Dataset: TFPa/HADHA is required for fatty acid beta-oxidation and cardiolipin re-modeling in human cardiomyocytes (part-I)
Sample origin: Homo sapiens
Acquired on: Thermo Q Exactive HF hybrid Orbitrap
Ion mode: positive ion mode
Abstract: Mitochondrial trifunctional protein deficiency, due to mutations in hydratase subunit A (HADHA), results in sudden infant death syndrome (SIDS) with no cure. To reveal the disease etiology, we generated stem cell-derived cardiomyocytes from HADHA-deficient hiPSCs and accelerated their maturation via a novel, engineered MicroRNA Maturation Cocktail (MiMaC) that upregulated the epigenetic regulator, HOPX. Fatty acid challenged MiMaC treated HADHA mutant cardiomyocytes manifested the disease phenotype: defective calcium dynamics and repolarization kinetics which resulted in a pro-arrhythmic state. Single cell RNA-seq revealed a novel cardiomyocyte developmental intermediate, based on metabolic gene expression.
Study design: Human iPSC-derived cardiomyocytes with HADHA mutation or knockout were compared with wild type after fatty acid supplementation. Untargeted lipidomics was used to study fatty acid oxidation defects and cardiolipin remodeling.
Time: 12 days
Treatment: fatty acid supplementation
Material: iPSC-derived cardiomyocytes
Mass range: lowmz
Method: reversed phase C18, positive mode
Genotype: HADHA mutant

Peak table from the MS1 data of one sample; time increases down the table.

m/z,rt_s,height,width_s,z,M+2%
682.2824,278,2.8e5,3,-,-
124.9998,278,1.1e6,4,-,-
232.1194,278,9.1e5,16,-,-
216.0953,279,6.6e5,3,-,-
343.2860,279,5.7e5,3,-,-
878.5745,279,4.9e5,6,-,-
854.6233,279,4.7e5,3,-,-
727.5619,280,1.4e6,6,-,-
745.5567,280,1.0e6,4,-,-
601.5185,280,5.5e5,4,-,-
723.0492,280,4.3e5,5,-,-
826.5952,280,3.9e5,3,-,-
159.0110,280,5.9e5,7,-,-
132.1382,280,4.9e5,6,-,-
726.0599,280,4.7e5,2,-,-
928.5897,280,2.6e5,3,-,-
772.5457,281,4.9e5,2,-,-
862.6250,281,3.8e5,3,1,-
124.0869,281,3.8e5,8,-,-
194.1175,281,2.9e5,9,-,-
696.4961,281,2.6e5,4,-,-
688.5279,281,2.5e5,3,-,-
781.5571,281,2.4e5,5,-,-
778.5358,281,2.5e6,3,1,-
804.5516,281,2.0e6,3,1,-
189.1349,281,6.2e5,6,-,-
195.6387,281,5.5e5,4,-,-
727.0375,281,5.0e5,2,-,-
716.5569,281,4.2e5,2,-,-
189.3859,281,3.1e5,5,-,-
228.1049,281,2.9e5,7,-,-
192.1382,281,2.5e5,8,-,-
786.5788,281,2.5e5,3,-,-
828.5538,282,8.4e5,3,1,-
551.5029,282,5.2e5,4,1,-
742.5354,282,4.3e5,3,-,-
189.1401,282,3.9e5,9,-,-
714.5422,282,3.2e5,6,-,-
717.5290,282,1.4e6,2,2,-
744.4945,282,5.4e5,3,-,-
760.5103,282,3.4e5,3,-,-
862.5590,282,3.2e5,2,-,-
230.1400,282,3.1e5,7,-,-
729.0218,283,8.6e5,3,-,-
366.2637,283,1.8e6,8,1,-
718.5369,283,1.5e6,4,1,-
913.5800,283,1.3e6,3,1,-
478.3889,283,1.2e6,3,1,-
436.3420,283,6.8e5,2,-,-
730.0633,283,6.3e5,3,-,-
684.1315,283,6.1e5,3,-,-
281.1648,283,5.7e5,5,-,-
300.1444,283,5.4e5,7,-,-
492.4048,283,3.8e5,6,-,-
167.0338,283,3.3e5,4,-,-
324.2168,283,2.5e6,6,1,-
176.8868,283,1.8e6,4,-,-
764.5586,283,1.7e6,5,1,-
794.5670,283,1.5e6,2,1,-
380.2794,283,1.1e6,5,-,-
856.5813,283,7.2e5,5,-,-
191.0702,283,6.1e5,5,-,-
177.1327,283,6.1e5,4,-,-
187.0574,283,5.3e5,3,-,-
152.0472,283,4.6e5,2,-,-
352.2481,283,4.6e5,3,-,-
706.8760,283,4.4e5,2,-,-
177.1374,283,4.4e5,3,-,-
139.1229,283,2.3e5,8,-,-
740.5583,284,1.1e6,4,1,-
129.1022,284,5.2e5,8,-,-
159.0303,284,4.8e5,5,-,-
156.1131,284,1.4e6,5,-,-
182.3946,284,4.7e5,2,-,-
754.5727,284,4.7e5,3,-,-
834.5251,284,4.1e5,4,-,-
746.5595,284,4.0e5,6,-,-
302.1444,284,3.3e5,4,-,-
818.5918,284,2.5e5,5,-,-
182.3990,284,2.1e5,2,-,-
698.5575,285,2.1e6,2,1,-
786.5281,285,1.3e6,5,1,-
935.5610,285,1.1e6,2,1,-
830.5662,285,5.6e5,5,-,-
772.5268,285,4.8e5,2,-,-
798.5619,285,3.9e5,3,-,-
365.3051,285,3.6e5,3,-,-
419.3152,285,3.4e5,3,-,-
714.5069,285,2.1e6,2,1,-
790.5371,285,2.0e6,2,1,-
688.4910,285,1.6e6,2,-,-
301.1408,285,1.6e6,5,-,-
740.5219,285,1.1e6,5,1,-
678.5436,285,7.8e5,2,-,-
413.2660,285,4.7e5,4,-,-
820.5847,285,2.6e5,4,-,-
770.5698,286,1.6e6,5,1,-
236.1676,286,1.0e6,5,-,-
206.0893,286,7.6e5,9,-,-
208.1428,286,4.4e5,2,-,-
210.0585,286,2.1e5,3,-,-
766.5719,286,1.2e6,4,1,-
728.5606,286,6.3e5,3,-,-
200.0738,286,5.0e5,5,-,-
214.6466,286,2.2e5,2,-,-
757.3777,287,5.8e5,2,-,-
130.1613,287,2.6e5,7,-,-
381.2827,287,2.4e5,2,-,-
214.0775,287,7.3e5,9,-,-
708.9308,287,5.2e5,2,-,-
732.9154,287,4.5e5,3,-,-
183.3909,288,1.9e6,9,-,-
183.6367,288,6.5e5,9,-,-
430.3761,288,6.2e5,5,-,-
733.6554,288,5.8e5,4,-,-
742.5755,288,5.0e5,4,-,-
583.3236,288,4.8e5,2,-,-
202.1481,288,4.8e5,5,-,-
863.5639,288,1.7e6,4,1,-
156.8808,288,6.9e5,3,-,-
884.6184,288,5.4e5,2,-,-
156.8843,288,3.9e5,3,-,-
226.3947,288,3.1e5,2,-,-
202.3988,288,2.9e5,2,-,-
736.5664,289,2.0e6,9,-,-
226.1435,289,8.2e5,3,-,-
226.1500,289,4.2e5,3,-,-
157.1318,289,2.5e5,2,-,-
429.3724,289,1.8e6,6,-,-
733.6336,290,2.0e6,10,-,-
810.0211,290,1.6e6,3,-,-
756.4867,290,1.5e6,4,-,-
930.6049,290,1.5e6,3,-,-
653.5508,290,1.3e6,3,-,-
782.9754,290,1.1e6,2,-,-
176.3945,290,8.9e5,3,-,-
176.3987,290,5.9e5,3,-,-
708.9146,290,5.2e5,8,-,-
183.6412,290,4.2e5,8,-,-
714.5056,291,1.5e6,2,-,-
789.6404,291,3.8e5,3,-,-
722.5108,291,1.3e6,2,1,-
740.5213,291,1.3e6,3,-,-
788.6225,291,1.2e6,4,-,-
124.9998,291,1.0e6,4,-,-
510.4873,291,4.1e5,2,-,-
738.0351,292,9.0e5,4,-,-
217.0887,292,8.4e5,1,-,-
714.5422,292,9.0e5,3,-,-
219.0475,293,5.4e5,2,-,-
755.5397,293,1.1e6,3,-,-
830.5651,294,2.7e6,5,1,-
749.5325,294,2.3e6,6,1,-
682.5628,294,1.4e6,2,-,-
202.6441,294,8.6e5,3,-,-
809.4987,294,1.6e6,4,-,-
202.6496,294,4.6e5,4,-,-
156.1130,294,2.8e5,3,-,-
809.6568,295,1.3e6,2,-,-
202.3993,295,1.8e6,4,-,-
795.0701,295,7.4e5,1,-,-
790.5744,295,1.1e6,3,1,-
189.8950,296,2.4e6,5,-,-
190.1454,296,5.6e5,4,-,-
734.6371,296,2.9e5,3,-,-
816.5515,296,9.2e5,4,1,-
733.6837,296,8.3e5,3,-,-
784.7419,296,7.8e5,4,-,-
758.9544,297,6.8e5,2,-,-
536.5036,297,6.2e5,3,-,-
794.5670,297,6.9e5,2,-,-
704.5780,298,4.9e5,7,-,-
884.6163,298,1.9e6,5,-,-
769.5593,298,7.5e5,3,2,-
233.1120,298,4.0e5,6,-,-
124.0869,299,3.8e5,2,-,-
230.1401,299,3.2e5,9,-,-
217.0886,299,7.0e5,7,-,-
159.0302,299,6.4e5,4,-,-
144.1746,299,6.0e5,4,-,-
790.6499,299,4.2e5,2,-,-
195.1572,299,3.7e5,5,-,-
139.1228,299,2.0e5,9,-,-
754.5366,300,8.7e5,5,-,-
778.5824,300,6.4e5,2,-,-
796.0773,300,4.5e5,2,-,-
228.1048,300,3.4e5,3,-,-
196.3933,300,2.1e6,3,-,-
196.3992,300,1.3e6,3,-,-
858.5996,300,1.1e6,3,1,-
816.5905,300,1.0e6,4,1,-
797.5880,300,1.0e6,8,-,-
196.6442,300,5.0e5,3,-,-
185.1272,300,4.8e5,2,-,-
196.6496,300,2.8e5,3,-,-
835.5565,300,2.2e5,6,-,-
742.5734,301,1.4e6,4,1,-
793.5926,301,8.9e5,3,-,-
214.0775,301,8.7e5,7,-,-
603.5335,301,7.7e5,2,1,-
